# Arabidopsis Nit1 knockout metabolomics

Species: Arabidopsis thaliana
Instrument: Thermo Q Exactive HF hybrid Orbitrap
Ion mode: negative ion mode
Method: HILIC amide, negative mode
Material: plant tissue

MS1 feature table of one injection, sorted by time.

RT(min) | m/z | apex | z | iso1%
0.02 | 336.8590 | 1.2e6 | - | -
0.03 | 180.8989 | 6.4e5 | - | -
0.03 | 170.8700 | 3.7e5 | - | -
0.03 | 172.8671 | 2.4e5 | - | -
0.04 | 126.8799 | 2.3e5 | - | -
0.13 | 128.0342 | 2.5e6 | - | -
0.16 | 102.9476 | 5.0e5 | - | -
0.18 | 164.8353 | 6.4e5 | - | -
0.18 | 116.9274 | 2.4e5 | - | -
0.22 | 61.9870 | 4.0e6 | - | -
0.27 | 164.8353 | 6.4e5 | - | -
0.28 | 162.8382 | 1.9e6 | - | -
0.28 | 101.0232 | 2.4e5 | - | -
0.28 | 89.0232 | 2.2e5 | - | -
0.30 | 92.9268 | 2.6e5 | - | -
0.30 | 146.9650 | 9.8e5 | - | -
0.35 | 133.0132 | 2.3e5 | - | -
0.37 | 164.8353 | 5.3e5 | - | -
0.42 | 162.8382 | 1.5e6 | - | -
0.44 | 115.9196 | 4.5e5 | - | -
0.44 | 133.0132 | 2.2e5 | 1 | 3
0.46 | 144.9225 | 4.4e5 | - | -
0.47 | 92.9268 | 2.9e5 | - | -
0.47 | 133.0132 | 2.3e5 | - | -
0.49 | 144.9225 | 6.1e5 | - | -
0.52 | 101.9326 | 2.3e5 | - | -
0.54 | 115.9196 | 7.0e5 | - | -
0.56 | 92.9268 | 2.8e5 | - | -
0.56 | 101.9326 | 2.8e5 | - | -
0.57 | 255.8223 | 1.1e6 | - | -
0.59 | 144.9225 | 8.0e5 | - | -
0.59 | 115.9196 | 7.8e5 | - | -
0.59 | 133.0132 | 2.4e5 | - | -
0.59 | 89.0232 | 2.2e5 | - | -
0.64 | 146.9650 | 1.2e6 | - | -
0.64 | 257.8193 | 1.1e6 | - | -
0.64 | 119.9459 | 5.9e5 | - | -
0.64 | 259.8163 | 3.9e5 | - | -
0.64 | 101.9326 | 3.1e5 | 1 | 6
0.66 | 116.9274 | 1.1e6 | - | -
0.66 | 144.9225 | 8.8e5 | - | -
0.66 | 92.9268 | 3.0e5 | - | -
0.69 | 115.9196 | 8.7e5 | - | -
0.69 | 169.8332 | 2.8e5 | - | -
0.69 | 167.8359 | 2.3e5 | - | -
0.71 | 162.9390 | 3.1e5 | - | -
0.71 | 226.9962 | 2.4e5 | - | -
0.72 | 100.9324 | 2.7e6 | - | -
0.72 | 144.9225 | 9.1e5 | 1 | 2
0.72 | 92.9268 | 3.2e5 | - | -
0.72 | 128.9585 | 2.5e5 | - | -
0.73 | 165.0197 | 6.0e5 | 1 | 11
0.73 | 132.8668 | 4.2e5 | - | -
0.73 | 237.0166 | 3.1e5 | 1 | 9
0.73 | 133.0132 | 2.2e5 | - | -
0.74 | 169.0148 | 2.4e5 | - | -
0.75 | 141.0197 | 1.8e6 | 1 | 8
0.75 | 118.0036 | 1.6e6 | 1 | 5
0.75 | 161.0096 | 1.2e6 | 1 | 7
0.75 | 144.9225 | 8.7e5 | - | -
0.75 | 150.9962 | 4.5e5 | - | -
0.75 | 239.0323 | 3.6e5 | - | -
0.75 | 92.9268 | 2.7e5 | - | -
0.75 | 140.0244 | 2.3e5 | - | -
0.75 | 90.0084 | 1.7e6 | - | -
0.76 | 109.9984 | 1.1e6 | - | -
0.76 | 222.0419 | 2.3e5 | 1 | 14
0.77 | 116.0243 | 8.3e5 | 1 | 7
0.77 | 91.0118 | 3.1e5 | - | -
0.78 | 108.9854 | 9.1e5 | - | -
0.78 | 144.0193 | 4.4e5 | 1 | 6
0.79 | 117.0196 | 4.2e5 | - | -
0.79 | 121.0032 | 3.8e5 | - | -
0.79 | 100.9268 | 3.2e5 | - | -
0.79 | 100.9409 | 2.4e5 | - | -
0.79 | 101.0232 | 2.4e5 | - | -
0.80 | 198.9049 | 3.2e6 | - | -
0.80 | 197.8074 | 3.1e6 | 1 | 2
0.80 | 128.0342 | 2.6e6 | - | -
0.80 | 215.9316 | 2.6e6 | - | -
0.80 | 195.8103 | 2.5e6 | 1 | 2
0.80 | 200.9019 | 2.0e6 | - | -
0.80 | 217.9287 | 1.7e6 | - | -
0.80 | 271.9948 | 6.4e5 | - | -
0.80 | 247.9574 | 6.1e5 | - | -
0.80 | 198.8738 | 5.5e5 | - | -
0.80 | 153.8676 | 4.6e5 | - | -
0.80 | 273.9919 | 4.4e5 | - | -
0.80 | 100.9630 | 3.7e5 | - | -
0.80 | 479.9263 | 3.6e5 | - | -
0.80 | 134.8936 | 3.3e5 | - | -
0.80 | 155.8647 | 3.3e5 | - | -
0.80 | 102.9491 | 3.2e5 | - | -
0.80 | 219.9257 | 3.0e5 | - | -
0.80 | 202.8990 | 3.0e5 | - | -
0.80 | 201.8016 | 2.7e5 | - | -
0.80 | 82.9528 | 2.7e5 | - | -
0.80 | 220.8870 | 2.5e6 | - | -
0.80 | 222.8841 | 1.7e6 | - | -
0.80 | 236.8612 | 1.2e6 | - | -
0.80 | 238.8583 | 8.4e5 | - | -
0.80 | 118.0148 | 5.5e5 | - | -
0.80 | 489.2781 | 3.2e5 | 1 | 37
0.80 | 224.8812 | 2.4e5 | - | -
0.82 | 132.0193 | 2.4e6 | 1 | 6
0.82 | 112.9981 | 5.5e5 | - | -
0.83 | 163.9473 | 1.2e6 | - | -
0.83 | 183.9260 | 4.6e5 | - | -
0.83 | 111.9851 | 2.4e5 | - | -
0.83 | 128.9641 | 6.2e5 | - | -
0.84 | 101.9326 | 3.1e5 | - | -
0.84 | 146.0350 | 2.7e5 | - | -
0.85 | 215.0194 | 5.3e5 | 1 | 10
0.85 | 85.9983 | 3.4e5 | - | -
0.85 | 168.0195 | 3.2e5 | - | -
0.86 | 100.9503 | 2.7e5 | - | -
0.88 | 146.9650 | 8.3e5 | - | -
0.88 | 115.9196 | 7.9e5 | - | -
0.88 | 119.9459 | 4.9e5 | - | -
0.88 | 239.0597 | 3.4e5 | - | -
0.88 | 165.0400 | 3.4e5 | - | -
0.88 | 313.0789 | 2.8e5 | - | -
0.88 | 250.9361 | 2.4e5 | - | -
0.88 | 92.9268 | 2.7e5 | - | -
0.89 | 94.0115 | 2.6e5 | - | -
0.90 | 144.9225 | 7.8e5 | - | -
0.91 | 160.8411 | 8.0e5 | 1 | 4
0.91 | 65.0130 | 4.6e5 | - | -
0.91 | 233.1546 | 4.4e5 | 1 | 17
0.91 | 199.0243 | 3.4e5 | 1 | 8
0.91 | 109.9984 | 3.1e5 | - | -
0.92 | 272.0051 | 1.7e6 | 1 | 10
0.93 | 458.1032 | 3.7e5 | 1 | 24
0.93 | 147.0303 | 3.1e5 | - | -
0.93 | 473.2830 | 3.0e5 | 1 | 38
0.94 | 130.0400 | 2.2e6 | 1 | 8
0.94 | 116.0243 | 1.4e6 | 1 | 6
0.94 | 118.0399 | 1.3e6 | 1 | 6
0.94 | 142.0401 | 5.0e5 | - | -
0.94 | 156.0558 | 3.2e5 | - | -
0.94 | 117.0447 | 2.4e5 | - | -
0.94 | 115.0290 | 2.3e5 | - | -
0.94 | 144.0557 | 7.3e5 | 1 | 8
0.94 | 140.0244 | 3.6e5 | - | -
0.95 | 164.0457 | 1.8e6 | 1 | 8
0.95 | 239.0596 | 8.2e5 | - | -
0.95 | 134.8640 | 5.4e5 | - | -
0.95 | 130.9975 | 5.0e5 | - | -
0.95 | 225.9670 | 3.5e5 | - | -
0.95 | 101.9326 | 3.3e5 | - | -
0.95 | 239.1289 | 2.5e5 | - | -
0.95 | 101.9821 | 2.3e5 | - | -
0.96 | 155.0606 | 3.0e6 | 1 | 11
0.96 | 100.9324 | 2.9e6 | - | -
0.96 | 121.0396 | 1.7e6 | 1 | 6
0.96 | 107.0239 | 1.6e6 | 1 | 5
0.96 | 132.8668 | 7.2e5 | - | -
0.96 | 314.1303 | 6.3e5 | 1 | 17
0.96 | 284.1196 | 4.9e5 | - | -
0.96 | 226.9962 | 4.0e5 | 1 | 6
0.96 | 128.9584 | 3.0e5 | - | -
0.96 | 133.0132 | 2.7e5 | - | -
0.96 | 136.8621 | 2.2e5 | - | -
0.97 | 144.9224 | 8.0e5 | - | -
0.97 | 393.2782 | 5.4e5 | 1 | 23
0.97 | 253.2174 | 4.5e5 | - | -
0.97 | 183.1020 | 2.8e5 | - | -
0.97 | 252.1242 | 2.6e5 | - | -
0.97 | 187.9412 | 2.2e5 | - | -
0.98 | 339.2001 | 3.9e5 | 1 | 23
0.98 | 159.0555 | 4.7e5 | - | -
0.98 | 132.0556 | 4.6e5 | - | -
0.99 | 66.0084 | 2.2e6 | - | -
0.99 | 185.0172 | 8.6e5 | - | -
0.99 | 321.2107 | 5.3e5 | 1 | 15
0.99 | 217.0615 | 3.9e5 | - | -
0.99 | 172.0396 | 3.2e5 | 1 | 8
0.99 | 163.9073 | 2.8e5 | - | -
0.99 | 157.0511 | 2.5e5 | - | -
1.00 | 152.0278 | 2.6e6 | 1 | 7
1.00 | 116.9274 | 7.8e5 | - | -
1.00 | 211.0972 | 7.3e5 | 1 | 12
1.00 | 116.0243 | 7.2e5 | - | -
1.00 | 120.0556 | 6.9e5 | - | -
1.00 | 68.0126 | 6.5e5 | - | -
1.00 | 267.1240 | 5.1e5 | - | -
1.00 | 325.1845 | 4.8e5 | 1 | 20
1.00 | 113.0167 | 4.5e5 | - | -
1.00 | 115.0025 | 4.4e5 | - | -
1.00 | 307.1952 | 4.3e5 | 1 | 19
1.00 | 199.0508 | 2.7e5 | - | -
1.00 | 125.0168 | 2.7e5 | - | -
1.00 | 159.0667 | 2.6e5 | - | -
1.00 | 82.0286 | 2.5e5 | - | -
1.01 | 162.0408 | 1.7e6 | - | -
1.01 | 134.0349 | 1.1e6 | 1 | 7
1.01 | 239.0924 | 7.6e5 | 1 | 15
1.01 | 151.1119 | 6.3e5 | - | -
1.01 | 106.0399 | 5.9e5 | - | -
1.01 | 195.1021 | 5.9e5 | 1 | 15
